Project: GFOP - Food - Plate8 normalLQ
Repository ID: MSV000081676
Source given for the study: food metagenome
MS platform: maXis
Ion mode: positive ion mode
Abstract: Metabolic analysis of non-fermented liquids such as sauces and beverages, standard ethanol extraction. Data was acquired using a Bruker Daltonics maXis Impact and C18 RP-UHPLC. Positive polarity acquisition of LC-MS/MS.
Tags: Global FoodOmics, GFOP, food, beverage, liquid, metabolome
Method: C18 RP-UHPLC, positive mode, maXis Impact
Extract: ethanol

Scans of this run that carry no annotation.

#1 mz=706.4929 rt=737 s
dominant (>60%): 703.543, 704.518, 706.492
minor (5-25%): 184.173
trace (<5%): 117.094, 133.084, 285.286, 380.250, 389.257, 409.272, 438.292, 447.298, 520.426, 554.377, 563.387, 621.428, 703.889, 704.017, 704.414

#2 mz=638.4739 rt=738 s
dominant (>60%): 638.475
minor (5-25%): 635.532, 636.537
trace (<5%): 85.104, 87.046, 89.060, 117.095, 135.007, 259.157, 260.161, 609.457, 609.954, 621.423, 634.936, 635.377, 635.866, 636.374

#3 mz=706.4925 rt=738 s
dominant (>60%): 703.542, 706.493
major (25-60%): 704.520
minor (5-25%): 184.172
trace (<5%): 117.094, 185.177, 389.257, 438.295, 447.298, 467.316, 496.335, 505.343, 520.426, 563.380, 638.978, 679.460, 703.389, 703.881, 704.013, 704.383

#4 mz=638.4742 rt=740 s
dominant (>60%): 638.475
minor (5-25%): 635.531
trace (<5%): 89.063, 259.154, 285.284, 609.455, 621.432, 635.430, 635.466, 635.871, 636.360, 636.539, 636.846

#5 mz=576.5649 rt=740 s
dominant (>60%): 195.126, 573.441
major (25-60%): 89.061, 133.088, 574.441
minor (5-25%): 151.100, 177.113, 196.129
trace (<5%): 90.065, 107.072, 135.006, 214.258, 242.289, 574.729, 574.906

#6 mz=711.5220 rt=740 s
dominant (>60%): 711.522
minor (5-25%): 709.996
trace (<5%): 117.093, 505.333, 700.218, 700.474, 707.820, 707.970, 708.042, 708.418, 708.460, 708.511, 709.028, 709.410, 709.493, 709.553, 709.609, 709.745, 709.906

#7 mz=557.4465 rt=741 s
dominant (>60%): 557.447
trace (<5%): 554.383, 554.636, 554.878, 555.426, 555.466

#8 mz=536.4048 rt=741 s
dominant (>60%): 536.405
trace (<5%): 282.287, 533.374

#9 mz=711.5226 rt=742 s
dominant (>60%): 711.522
minor (5-25%): 709.747, 709.996
trace (<5%): 89.061, 285.284, 329.313, 682.500, 699.977, 700.225, 707.831, 708.033, 708.419, 708.488, 708.576, 709.422, 709.496, 709.915

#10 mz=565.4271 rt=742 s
dominant (>60%): 565.426
trace (<5%): 89.062, 214.257, 284.299, 297.245, 311.258, 368.433, 396.460, 561.896, 562.412, 563.384

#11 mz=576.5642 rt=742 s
dominant (>60%): 195.125, 573.441
major (25-60%): 133.088, 574.445
minor (5-25%): 89.062, 151.100, 177.114, 196.128
trace (<5%): 85.105, 107.071, 134.089, 214.255, 573.921, 574.344, 574.921

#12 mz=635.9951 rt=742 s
dominant (>60%): 632.485
major (25-60%): 633.489
minor (5-25%): 89.062, 117.093, 177.113, 285.286, 313.316, 324.331, 621.423, 632.980, 633.949, 633.991, 634.449, 634.490

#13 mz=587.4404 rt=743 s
dominant (>60%): 587.441
trace (<5%): 299.299, 584.528, 585.480

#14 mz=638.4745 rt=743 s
dominant (>60%): 638.474
trace (<5%): 89.063, 621.428, 635.526

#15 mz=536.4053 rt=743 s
dominant (>60%): 536.404
trace (<5%): 282.282, 533.365

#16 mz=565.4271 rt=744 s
dominant (>60%): 565.426
trace (<5%): 89.061, 90.979, 284.289, 297.244, 311.262, 562.378, 563.380

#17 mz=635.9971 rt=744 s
dominant (>60%): 632.483, 633.489
major (25-60%): 89.062, 633.991, 634.490
minor (5-25%): 85.105, 117.091, 147.103, 177.115, 285.287, 313.319, 343.324, 389.252, 447.298, 563.384, 621.422, 632.966

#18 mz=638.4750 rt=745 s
dominant (>60%): 638.475
trace (<5%): 637.545

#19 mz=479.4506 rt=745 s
dominant (>60%): 479.452
trace (<5%): 340.399

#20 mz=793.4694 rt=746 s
dominant (>60%): 793.468
minor (5-25%): 791.599
trace (<5%): 711.529, 712.023, 759.006, 769.532, 769.864, 770.208, 770.531, 780.519, 780.769, 789.620, 790.064, 790.473, 790.567, 790.618, 790.930, 790.966, 791.443, 791.780, 791.948

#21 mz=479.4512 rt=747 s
dominant (>60%): 479.451
trace (<5%): 312.365

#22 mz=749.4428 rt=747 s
dominant (>60%): 749.441
minor (5-25%): 747.517, 747.569
trace (<5%): 511.309, 511.340, 712.024, 733.241, 733.487, 746.019, 746.272, 746.424, 746.521, 746.582, 746.778, 746.926, 747.019, 747.415, 747.758, 747.921

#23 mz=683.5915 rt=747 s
dominant (>60%): 683.590
trace (<5%): 166.094, 283.177, 616.957, 667.469, 681.380, 681.490, 681.565, 681.995

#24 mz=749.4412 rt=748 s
dominant (>60%): 749.441
minor (5-25%): 747.568, 747.754
trace (<5%): 117.092, 438.294, 467.318, 482.321, 679.462, 712.023, 712.524, 745.598, 746.016, 746.271, 746.431, 746.520, 746.594, 746.773, 746.932, 747.031, 747.425, 747.861, 747.903

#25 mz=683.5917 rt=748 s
dominant (>60%): 683.589
trace (<5%): 133.088, 169.199, 301.282, 323.304, 667.205, 667.448, 680.354, 680.499, 680.877, 681.404, 681.492, 681.569, 681.799, 681.880, 681.991, 682.054

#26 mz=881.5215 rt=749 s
dominant (>60%): 881.522
minor (5-25%): 879.640
trace (<5%): 147.051, 285.049, 509.309, 510.304, 511.307, 816.056, 818.226, 832.892, 833.240, 833.577, 877.602, 877.949, 878.272, 878.502, 878.683, 879.256, 879.455, 879.520, 879.781, 879.986

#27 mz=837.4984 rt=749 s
dominant (>60%): 837.495
minor (5-25%): 835.620
trace (<5%): 510.303, 511.303, 818.234, 818.565, 818.896, 833.246, 833.575, 833.649, 833.909, 834.244, 834.581, 834.652, 835.465, 835.974

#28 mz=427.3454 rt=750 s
dominant (>60%): 427.346
minor (5-25%): 424.494
trace (<5%): 90.980, 158.965, 387.236, 425.368, 425.498

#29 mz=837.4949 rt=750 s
dominant (>60%): 837.496
minor (5-25%): 833.577, 835.619
trace (<5%): 511.308, 818.235, 818.568, 833.246, 833.914, 834.246, 834.474, 834.579, 834.648, 834.990, 835.465, 835.973

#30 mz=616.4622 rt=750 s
dominant (>60%): 616.463
trace (<5%): 133.090, 331.218, 540.013, 613.453

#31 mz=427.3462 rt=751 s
dominant (>60%): 427.346
minor (5-25%): 424.494
trace (<5%): 90.979, 387.246, 425.296, 425.364, 425.499

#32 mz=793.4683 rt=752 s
dominant (>60%): 793.468
minor (5-25%): 791.597
trace (<5%): 762.559, 789.548, 789.625, 789.879, 790.218, 790.465, 790.626, 790.952, 791.466, 791.775, 791.946

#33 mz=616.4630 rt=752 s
dominant (>60%): 616.463
trace (<5%): 117.093, 389.259, 445.290, 540.018, 613.430, 613.766

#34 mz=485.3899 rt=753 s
dominant (>60%): 485.389
trace (<5%): 482.566, 483.416

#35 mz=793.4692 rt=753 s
dominant (>60%): 793.469
major (25-60%): 791.595
minor (5-25%): 789.552, 789.886, 790.623
trace (<5%): 711.526, 712.025, 740.515, 740.849, 747.758, 762.554, 763.057, 789.223, 789.628, 789.977, 790.216, 790.464, 790.571, 790.955, 791.442, 791.761, 791.941

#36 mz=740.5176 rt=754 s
dominant (>60%): 740.517
minor (5-25%): 509.302, 736.748, 736.998, 737.249, 737.501, 737.601, 738.598
trace (<5%): 283.034, 285.051, 510.308, 700.222, 711.526, 721.996, 725.495, 725.732, 725.986, 726.236, 736.502, 737.754, 737.990, 738.507

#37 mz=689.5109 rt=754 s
dominant (>60%): 689.511
trace (<5%): 686.035, 686.458, 687.552

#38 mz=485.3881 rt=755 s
dominant (>60%): 485.389
trace (<5%): 135.005, 203.055, 482.560, 483.406

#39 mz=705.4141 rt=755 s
dominant (>60%): 705.415
major (25-60%): 703.544
minor (5-25%): 184.172
trace (<5%): 520.433, 525.362, 688.966, 689.214, 689.467, 702.391, 702.569, 703.388, 703.736

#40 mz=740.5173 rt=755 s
dominant (>60%): 740.517
minor (5-25%): 736.748, 736.999, 737.247, 737.503, 737.607, 737.753
trace (<5%): 117.093, 509.305, 679.461, 721.999, 725.501, 725.735, 725.989, 726.243, 736.503, 737.998, 738.446, 738.495, 738.573, 738.845, 738.931

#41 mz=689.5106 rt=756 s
dominant (>60%): 689.511
trace (<5%): 686.025, 686.454, 687.555

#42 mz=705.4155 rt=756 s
dominant (>60%): 705.415
major (25-60%): 703.543
trace (<5%): 184.173, 520.431, 688.973, 689.215, 689.465, 689.716, 702.559, 703.406, 703.726

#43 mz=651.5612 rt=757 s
dominant (>60%): 651.564
trace (<5%): 315.184, 447.297, 616.463, 616.966, 617.465, 648.467, 648.509, 649.435, 649.461, 649.539, 649.938, 650.024

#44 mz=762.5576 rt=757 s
dominant (>60%): 762.561
minor (5-25%): 758.761, 759.012, 759.267
trace (<5%): 89.064, 725.487, 725.743, 726.004, 740.185, 740.515, 740.850, 741.185, 747.501, 747.760, 748.006, 748.256, 759.518, 759.608, 759.760, 759.936, 760.614, 760.951

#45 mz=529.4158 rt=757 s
dominant (>60%): 529.416
major (25-60%): 527.436
trace (<5%): 90.979, 151.098, 158.963

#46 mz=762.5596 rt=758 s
dominant (>60%): 762.560
minor (5-25%): 740.518, 759.015, 759.267
trace (<5%): 240.238, 725.736, 725.995, 740.182, 740.848, 741.185, 747.503, 747.748, 748.013, 748.251, 758.760, 759.463, 759.519, 759.599, 759.772, 759.948, 760.448, 760.613

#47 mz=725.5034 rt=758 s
dominant (>60%): 725.503
minor (5-25%): 689.508, 690.010
trace (<5%): 389.259, 409.274, 438.297, 447.300, 467.317, 496.337, 525.362, 679.471, 685.448, 689.219, 690.514, 721.990, 722.228, 722.494, 722.547, 722.740, 723.426, 723.524, 723.919

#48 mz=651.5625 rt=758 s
dominant (>60%): 651.563
minor (5-25%): 616.964, 649.549
trace (<5%): 315.181, 616.467, 617.461, 647.966, 648.454, 648.505, 648.956, 649.388, 649.454, 649.837

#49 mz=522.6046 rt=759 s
dominant (>60%): 522.605
trace (<5%): 135.002, 270.319, 298.360, 519.368

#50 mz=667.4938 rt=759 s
dominant (>60%): 667.495
trace (<5%): 89.064, 144.079, 226.959, 285.283, 380.253, 447.302, 496.335, 625.357, 638.985, 664.399, 664.484, 664.562, 664.891, 664.955, 665.389, 665.566

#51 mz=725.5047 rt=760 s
dominant (>60%): 725.503
trace (<5%): 342.221, 380.255, 409.274, 438.298, 438.797, 447.299, 467.315, 496.343, 496.842, 525.362, 554.382, 689.513, 690.016, 709.496, 709.745, 721.992, 722.233, 722.415, 722.493, 723.523, 723.906

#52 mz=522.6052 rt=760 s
dominant (>60%): 522.605
trace (<5%): 270.323, 298.354

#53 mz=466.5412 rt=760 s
dominant (>60%): 466.542
major (25-60%): 464.527
trace (<5%): 135.007, 212.246, 214.255, 242.284, 296.334, 298.346, 463.517, 464.465

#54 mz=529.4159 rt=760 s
dominant (>60%): 529.417
major (25-60%): 527.436
trace (<5%): 158.966, 226.952

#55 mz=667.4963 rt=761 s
dominant (>60%): 667.496
trace (<5%): 285.283, 313.315, 467.317, 565.431, 664.393, 664.449, 664.502, 664.568, 664.905, 665.389, 665.484, 665.563

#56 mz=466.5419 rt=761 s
dominant (>60%): 466.542
major (25-60%): 464.526
trace (<5%): 214.256, 242.290, 270.323, 298.342

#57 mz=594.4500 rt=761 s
dominant (>60%): 592.686, 594.448

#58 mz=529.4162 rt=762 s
dominant (>60%): 527.437, 529.416
trace (<5%): 90.979, 527.346

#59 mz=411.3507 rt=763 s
dominant (>60%): 411.351
trace (<5%): 214.255, 242.290

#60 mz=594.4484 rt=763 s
dominant (>60%): 592.685, 594.448

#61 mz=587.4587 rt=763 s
dominant (>60%): 587.457
minor (5-25%): 585.477
trace (<5%): 89.061, 133.088, 134.999, 177.113, 195.127, 583.915, 584.424

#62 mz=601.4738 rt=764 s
dominant (>60%): 601.474
trace (<5%): 158.965, 565.422, 565.929, 597.911, 598.159, 598.418, 598.544, 598.756, 599.091, 599.450

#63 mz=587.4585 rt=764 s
dominant (>60%): 587.458
minor (5-25%): 195.125, 585.476
trace (<5%): 89.060, 133.087, 135.007, 151.100, 584.403, 584.534, 584.930
